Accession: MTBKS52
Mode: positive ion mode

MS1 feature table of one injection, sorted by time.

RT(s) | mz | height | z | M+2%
80 | 439.028 | 1.2e1 | - | -
80 | 322.585 | 1.0e1 | - | -
80 | 189.045 | 1.7e1 | - | -
81 | 130.972 | 2.0e1 | - | -
81 | 227.021 | 1.8e1 | - | -
81 | 463.999 | 1.7e1 | - | -
81 | 123.016 | 9.7e0 | - | -
82 | 113.027 | 3.6e1 | - | -
82 | 462.987 | 3.1e1 | - | -
82 | 170.022 | 1.1e1 | - | -
83 | 222.067 | 2.4e1 | - | -
83 | 148.068 | 1.8e1 | - | -
83 | 186.965 | 1.3e1 | - | -
83 | 117.939 | 1.0e1 | - | -
84 | 158.966 | 3.4e1 | - | -
84 | 143.966 | 9.1e0 | - | -
84 | 114.977 | 9.1e0 | - | -
86 | 104.056 | 4.8e1 | - | -
86 | 128.954 | 2.2e1 | - | -
86 | 465.978 | 2.2e1 | - | -
86 | 134.043 | 1.3e1 | - | -
86 | 115.041 | 1.2e1 | - | -
86 | 212.954 | 2.0e1 | - | -
87 | 308.094 | 1.8e1 | - | -
87 | 356.939 | 1.3e1 | - | -
87 | 329.936 | 1.7e1 | - | -
88 | 320.152 | 3.8e1 | - | -
88 | 443.970 | 3.6e1 | - | -
88 | 187.028 | 2.6e1 | - | -
88 | 244.001 | 2.5e1 | - | -
88 | 466.995 | 2.2e1 | - | -
88 | 123.055 | 1.2e1 | - | -
89 | 148.060 | 1.8e1 | - | -
89 | 363.549 | 1.7e1 | - | -
89 | 415.099 | 1.5e1 | - | -
89 | 106.050 | 1.1e1 | - | -
90 | 111.010 | 5.2e1 | - | -
90 | 568.151 | 4.5e1 | - | -
90 | 189.126 | 3.8e1 | - | -
90 | 482.003 | 2.8e1 | - | -
90 | 187.114 | 2.5e1 | - | -
90 | 364.060 | 2.1e1 | - | -
90 | 173.052 | 1.7e1 | - | -
90 | 545.142 | 1.0e1 | - | -
90 | 275.020 | 3.6e1 | - | -
90 | 348.073 | 3.2e1 | - | -
90 | 147.032 | 3.1e1 | - | -
90 | 514.135 | 1.7e1 | - | -
90 | 588.069 | 1.1e1 | - | -
91 | 201.962 | 2.5e1 | - | -
91 | 215.022 | 2.2e1 | - | -
91 | 127.042 | 3.8e1 | - | -
91 | 526.032 | 1.9e1 | - | -
92 | 246.151 | 1.0e1 | - | -
93 | 201.965 | 1.4e1 | - | -
93 | 130.970 | 2.6e1 | - | -
93 | 360.137 | 9.5e0 | - | -
95 | 113.967 | 3.7e1 | - | -
95 | 256.135 | 1.8e1 | - | -
95 | 127.046 | 1.4e1 | - | -
97 | 228.975 | 3.9e1 | - | -
97 | 117.939 | 1.6e1 | - | -
97 | 104.108 | 1.2e1 | - | -
97 | 381.091 | 1.7e1 | - | -
97 | 155.037 | 1.2e1 | - | -
98 | 128.955 | 3.1e1 | - | -
98 | 211.968 | 2.0e1 | - | -
98 | 129.024 | 2.0e1 | - | -
98 | 228.971 | 3.8e1 | - | -
99 | 127.042 | 1.0e1 | - | -
100 | 186.962 | 1.6e1 | - | -
101 | 158.004 | 1.0e1 | - | -
104 | 514.128 | 2.7e1 | - | -
105 | 385.078 | 1.4e1 | - | -
105 | 145.937 | 2.0e1 | - | -
105 | 117.937 | 1.7e1 | - | -
107 | 128.953 | 3.1e1 | - | -
107 | 148.063 | 1.5e1 | - | -
107 | 281.064 | 1.0e1 | - | -
107 | 129.039 | 9.9e0 | - | -
108 | 514.139 | 3.3e1 | - | -
108 | 143.964 | 2.0e1 | - | -
109 | 538.137 | 2.0e1 | - | -
109 | 696.085 | 2.0e1 | - | -
109 | 313.575 | 1.2e1 | - | -
111 | 114.973 | 1.1e1 | - | -
113 | 298.571 | 2.5e1 | - | -
113 | 538.130 | 2.5e1 | - | -
113 | 199.944 | 1.2e1 | - | -
113 | 307.583 | 4.5e1 | 1 | -
113 | 269.162 | 4.4e1 | - | -
113 | 119.050 | 4.3e1 | - | -
113 | 229.157 | 3.2e1 | - | -
113 | 219.139 | 1.6e1 | - | -
113 | 243.051 | 1.5e1 | - | -
113 | 230.991 | 9.1e0 | - | -
114 | 213.986 | 3.7e1 | - | -
114 | 241.158 | 3.3e1 | - | -
114 | 113.967 | 3.6e1 | - | -
114 | 218.966 | 1.2e1 | - | -
115 | 142.053 | 1.2e1 | - | -
115 | 117.939 | 1.1e1 | - | -
116 | 141.962 | 4.7e1 | - | -
116 | 170.050 | 3.0e1 | - | -
116 | 186.961 | 1.9e1 | - | -
116 | 141.966 | 3.6e1 | - | -
117 | 112.960 | 9.4e0 | - | -
117 | 337.098 | 9.2e0 | - | -
118 | 357.220 | 9.1e0 | - | -
119 | 137.069 | 4.4e1 | - | -
119 | 643.172 | 1.1e1 | - | -
120 | 311.127 | 1.6e1 | - | -
121 | 337.091 | 1.0e1 | - | -
121 | 114.974 | 1.4e1 | - | -
122 | 113.970 | 3.4e1 | - | -
122 | 116.074 | 2.0e1 | - | -
122 | 284.104 | 4.6e1 | - | -
123 | 133.108 | 4.5e1 | - | -
123 | 474.230 | 1.3e1 | - | -
125 | 186.962 | 2.8e1 | - | -
126 | 114.976 | 1.4e1 | - | -
126 | 114.970 | 1.0e1 | - | -
127 | 111.026 | 1.5e1 | - | -
128 | 316.156 | 1.4e1 | - | -
129 | 422.112 | 3.9e1 | - | -
129 | 203.143 | 1.7e1 | - | -
130 | 229.161 | 5.1e1 | - | -
131 | 141.962 | 4.5e1 | - | -
131 | 111.021 | 2.1e1 | - | -
131 | 102.017 | 1.0e1 | - | -
131 | 221.092 | 1.8e1 | - | -
131 | 145.932 | 1.5e1 | - | -
131 | 111.984 | 1.1e1 | - | -
132 | 261.148 | 5.1e1 | - | -
132 | 175.097 | 1.1e1 | - | -
132 | 481.117 | 1.7e1 | - | -
133 | 128.952 | 3.7e1 | - | -
134 | 128.956 | 3.9e1 | - | -
135 | 412.041 | 1.0e1 | - | -
136 | 335.136 | 3.3e1 | - | -
136 | 160.079 | 3.0e1 | - | -
139 | 141.965 | 4.2e1 | - | -
140 | 139.029 | 9.1e0 | - | -
141 | 111.975 | 1.2e1 | - | -
141 | 268.104 | 9.1e0 | - | -
142 | 215.146 | 1.2e1 | - | -
143 | 186.965 | 2.4e1 | - | -
143 | 182.979 | 9.1e0 | - | -
144 | 217.159 | 3.3e1 | - | -
144 | 102.018 | 1.1e1 | - | -
144 | 128.952 | 3.7e1 | - | -
146 | 110.020 | 1.2e1 | - | -
146 | 111.989 | 9.9e0 | - | -
147 | 158.005 | 2.6e1 | - | -
147 | 111.024 | 2.2e1 | - | -
147 | 138.057 | 1.5e1 | - | -
148 | 186.961 | 3.0e1 | - | -
148 | 151.043 | 1.6e1 | - | -
148 | 112.957 | 9.1e0 | - | -
149 | 130.970 | 4.6e1 | - | -
149 | 117.940 | 9.4e0 | - | -
150 | 128.957 | 4.0e1 | - | -
150 | 114.975 | 1.9e1 | - | -
150 | 286.177 | 1.3e1 | - | -
150 | 159.971 | 1.2e1 | - | -
151 | 111.987 | 9.5e0 | - | -
152 | 112.021 | 1.2e1 | - | -
153 | 145.936 | 1.5e1 | - | -
153 | 107.051 | 1.2e1 | - | -
153 | 131.051 | 3.4e1 | - | -
155 | 128.954 | 3.5e1 | - | -
156 | 186.963 | 2.9e1 | - | -
157 | 114.974 | 1.2e1 | - | -
157 | 111.988 | 1.0e1 | - | -
158 | 137.028 | 1.2e1 | - | -
159 | 384.123 | 4.9e1 | - | -
159 | 156.971 | 9.1e0 | - | -
159 | 203.143 | 4.1e1 | - | -
159 | 117.106 | 9.1e0 | - | -
160 | 281.154 | 4.5e1 | - | -
161 | 130.010 | 1.3e1 | - | -
161 | 145.935 | 1.9e1 | - | -
162 | 242.110 | 1.1e1 | - | -
162 | 115.967 | 9.1e0 | - | -
163 | 158.007 | 2.9e1 | - | -
163 | 139.027 | 1.1e1 | - | -
163 | 128.957 | 4.2e1 | - | -
164 | 201.131 | 2.2e1 | - | -
166 | 111.021 | 2.5e1 | - | -
166 | 102.018 | 1.2e1 | - | -
167 | 141.963 | 4.0e1 | - | -
169 | 115.969 | 1.1e1 | - | -
170 | 158.008 | 2.3e1 | - | -
170 | 233.157 | 3.4e1 | - | -
173 | 114.972 | 1.2e1 | - | -
173 | 112.960 | 1.1e1 | - | -
175 | 111.025 | 2.1e1 | - | -
175 | 145.937 | 1.2e1 | - | -
176 | 135.105 | 4.9e1 | - | -
179 | 112.019 | 1.0e1 | - | -
182 | 111.986 | 1.6e1 | - | -
182 | 114.974 | 1.5e1 | - | -
182 | 143.961 | 1.2e1 | - | -
183 | 158.008 | 3.0e1 | - | -
183 | 130.007 | 1.0e1 | - | -
184 | 112.020 | 1.1e1 | - | -
184 | 490.179 | 1.6e1 | - | -
185 | 128.955 | 4.3e1 | - | -
185 | 253.126 | 2.5e1 | - | -
185 | 117.935 | 9.1e0 | - | -
186 | 236.945 | 1.0e1 | - | -
187 | 111.022 | 2.4e1 | - | -
188 | 229.156 | 3.6e1 | - | -
190 | 466.103 | 1.9e1 | - | -
191 | 158.011 | 2.4e1 | - | -
193 | 249.083 | 3.2e1 | - | -
193 | 159.962 | 1.1e1 | - | -
194 | 111.026 | 2.3e1 | - | -
195 | 130.970 | 5.2e1 | - | -
196 | 130.012 | 1.4e1 | - | -
196 | 112.021 | 1.1e1 | - | -
197 | 115.967 | 1.1e1 | - | -
198 | 359.238 | 3.7e1 | - | -
199 | 145.939 | 1.0e1 | - | -
199 | 100.511 | 9.1e0 | - | -
199 | 139.030 | 1.1e1 | - | -
201 | 186.966 | 2.8e1 | - | -
201 | 440.014 | 1.7e1 | - | -
201 | 232.176 | 1.2e1 | - | -
202 | 409.078 | 4.1e1 | - | -
202 | 195.071 | 2.7e1 | - | -
202 | 287.991 | 1.8e1 | - | -
202 | 633.044 | 1.3e1 | - | -
202 | 145.936 | 1.2e1 | - | -
202 | 110.020 | 1.1e1 | - | -
202 | 289.990 | 9.8e0 | - | -
202 | 369.082 | 3.1e1 | - | -
202 | 145.036 | 1.8e1 | - | -
202 | 482.036 | 1.3e1 | - | -
203 | 114.093 | 1.6e1 | - | -
203 | 190.052 | 1.9e1 | - | -
204 | 186.962 | 2.9e1 | - | -
204 | 139.029 | 1.2e1 | - | -
206 | 444.215 | 4.6e1 | - | -
206 | 465.144 | 1.6e1 | - | -
206 | 127.047 | 9.1e0 | - | -
207 | 130.013 | 1.1e1 | - | -
207 | 158.005 | 2.4e1 | - | -
208 | 102.017 | 1.0e1 | - | -
208 | 158.009 | 2.5e1 | - | -
209 | 117.940 | 9.1e0 | - | -
209 | 112.956 | 9.1e0 | - | -
210 | 297.070 | 2.8e1 | - | -
210 | 105.036 | 1.0e1 | - | -
211 | 102.014 | 1.3e1 | - | -
212 | 111.988 | 1.5e1 | - | -
213 | 440.010 | 4.8e1 | - | -
213 | 117.093 | 1.9e1 | - | -
213 | 386.094 | 3.9e1 | - | -
213 | 441.012 | 2.3e1 | - | -
213 | 764.161 | 1.8e1 | - | -
213 | 387.084 | 1.7e1 | - | -
213 | 369.081 | 1.1e1 | - | -
214 | 110.021 | 1.4e1 | - | -
215 | 457.126 | 1.4e1 | - | -
215 | 186.965 | 3.0e1 | - | -
215 | 295.130 | 1.2e1 | - | -
216 | 112.019 | 1.3e1 | - | -
216 | 579.136 | 3.3e1 | - | -
216 | 598.150 | 1.0e1 | - | -
217 | 603.138 | 2.3e1 | - | -
218 | 438.200 | 1.9e1 | - | -
218 | 169.986 | 1.2e1 | - | -
218 | 159.974 | 9.1e0 | - | -
218 | 130.162 | 1.2e1 | - | -
219 | 102.016 | 9.1e0 | - | -
220 | 186.960 | 2.9e1 | - | -
220 | 444.218 | 2.2e1 | - | -
220 | 436.178 | 1.2e1 | - | -
220 | 115.966 | 1.2e1 | - | -
220 | 169.980 | 1.2e1 | - | -
220 | 172.000 | 1.3e1 | - | -
220 | 145.931 | 9.9e0 | - | -
221 | 111.987 | 1.2e1 | - | -
222 | 493.143 | 3.4e1 | - | -
222 | 263.143 | 1.4e1 | - | -
222 | 156.971 | 1.4e1 | - | -
223 | 743.205 | 1.0e1 | - | -
224 | 115.970 | 1.0e1 | - | -
224 | 128.955 | 4.7e1 | - | -
224 | 112.961 | 1.2e1 | - | -
225 | 139.026 | 9.1e0 | - | -
225 | 102.016 | 1.4e1 | - | -
225 | 117.941 | 9.8e0 | - | -
226 | 452.176 | 3.2e1 | - | -
226 | 111.022 | 3.0e1 | - | -
227 | 265.157 | 3.4e1 | - | -
227 | 635.073 | 5.2e1 | - | -
227 | 585.276 | 1.5e1 | - | -
227 | 339.554 | 1.2e1 | - | -
228 | 597.154 | 4.7e1 | - | -
228 | 681.075 | 3.7e1 | - | -
228 | 1217.238 | 2.0e1 | - | -
228 | 682.090 | 1.3e1 | - | -
228 | 683.095 | 1.0e1 | - | -
228 | 1162.305 | 4.8e1 | - | -
228 | 1215.228 | 4.2e1 | - | -
228 | 1741.471 | 3.1e1 | - | -
228 | 318.034 | 1.9e1 | - | -
229 | 130.971 | 3.7e1 | - | -
229 | 924.639 | 1.5e1 | - | -
230 | 619.119 | 2.2e1 | - | -
230 | 112.017 | 1.3e1 | - | -
230 | 925.141 | 1.2e1 | - | -
230 | 111.989 | 1.2e1 | - | -
231 | 128.956 | 3.3e1 | - | -
231 | 636.079 | 1.3e1 | - | -
232 | 656.200 | 2.5e1 | - | -
232 | 139.030 | 1.1e1 | - | -
233 | 1129.326 | 3.9e1 | - | -
233 | 587.143 | 3.4e1 | - | -
233 | 619.080 | 3.2e1 | - | -
233 | 177.060 | 2.2e1 | - | -
233 | 618.579 | 1.8e1 | - | -
234 | 486.262 | 3.7e1 | - | -
234 | 127.044 | 1.0e1 | - | -
234 | 464.178 | 1.9e1 | - | -
235 | 113.967 | 4.8e1 | - | -
235 | 610.156 | 3.9e1 | - | -
235 | 665.089 | 4.1e1 | - | -
235 | 111.019 | 2.9e1 | - | -
235 | 545.042 | 1.4e1 | - | -
237 | 179.076 | 1.8e1 | - | -
237 | 130.015 | 1.2e1 | - | -
237 | 117.938 | 1.0e1 | - | -
238 | 757.239 | 3.9e1 | - | -
238 | 158.006 | 2.4e1 | - | -
238 | 111.988 | 1.2e1 | - | -
238 | 130.010 | 1.1e1 | - | -
238 | 128.954 | 4.2e1 | - | -
238 | 757.225 | 2.9e1 | 1 | -
238 | 112.960 | 1.0e1 | - | -
239 | 186.963 | 2.8e1 | - | -
239 | 169.985 | 9.1e0 | - | -
240 | 112.019 | 1.3e1 | - | -
240 | 114.974 | 1.1e1 | - | -
241 | 111.985 | 1.2e1 | - | -
242 | 610.133 | 3.0e1 | - | -
242 | 653.317 | 2.7e1 | - | -
242 | 574.243 | 2.0e1 | - | -
243 | 127.046 | 1.0e1 | - | -
243 | 659.096 | 2.0e1 | - | -
244 | 566.877 | 4.9e1 | - | -
244 | 566.523 | 3.5e1 | - | -
244 | 1748.398 | 3.1e1 | - | -
244 | 708.066 | 2.6e1 | - | -
244 | 549.155 | 2.6e1 | - | -
244 | 589.127 | 2.1e1 | - | -
244 | 900.147 | 1.6e1 | - | -
244 | 569.184 | 3.3e1 | - | -
244 | 667.093 | 2.3e1 | - | -
244 | 584.127 | 2.2e1 | - | -
244 | 618.572 | 1.8e1 | 1 | -
244 | 1154.281 | 1.2e1 | - | -
244 | 669.086 | 1.1e1 | - | -
245 | 619.085 | 5.2e1 | - | -
245 | 1151.306 | 2.4e1 | - | -
245 | 901.146 | 2.4e1 | - | -
245 | 1152.291 | 1.9e1 | - | -
245 | 594.116 | 1.3e1 | - | -
245 | 1749.415 | 2.5e1 | - | -
246 | 665.087 | 5.2e1 | 1 | -
246 | 591.612 | 3.6e1 | - | -
246 | 611.169 | 3.0e1 | - | -
246 | 529.122 | 1.4e1 | - | -
246 | 331.061 | 1.1e1 | - | -
247 | 1066.181 | 4.7e1 | - | -
247 | 481.098 | 2.7e1 | - | -
247 | 528.040 | 1.0e1 | - | -
247 | 534.096 | 1.6e1 | - | -
248 | 465.112 | 2.4e1 | - | -
248 | 111.985 | 1.7e1 | - | -
248 | 447.103 | 3.1e1 | - | -
249 | 141.962 | 3.0e1 | - | -
250 | 587.146 | 5.1e1 | - | -
250 | 1182.249 | 4.7e1 | - | -
250 | 1184.239 | 2.7e1 | - | -
250 | 603.127 | 2.4e1 | - | -
250 | 549.151 | 2.0e1 | - | -
250 | 900.638 | 1.5e1 | 2 | -
250 | 331.561 | 1.3e1 | - | -
250 | 331.058 | 1.2e1 | - | -
250 | 310.044 | 2.6e1 | - | -
250 | 322.185 | 2.4e1 | - | -
250 | 593.619 | 9.1e0 | - | -
250 | 660.091 | 9.1e0 | - | -
251 | 128.957 | 3.7e1 | - | -
251 | 665.083 | 3.4e1 | - | -
251 | 700.395 | 1.1e1 | - | -
252 | 158.009 | 2.4e1 | - | -
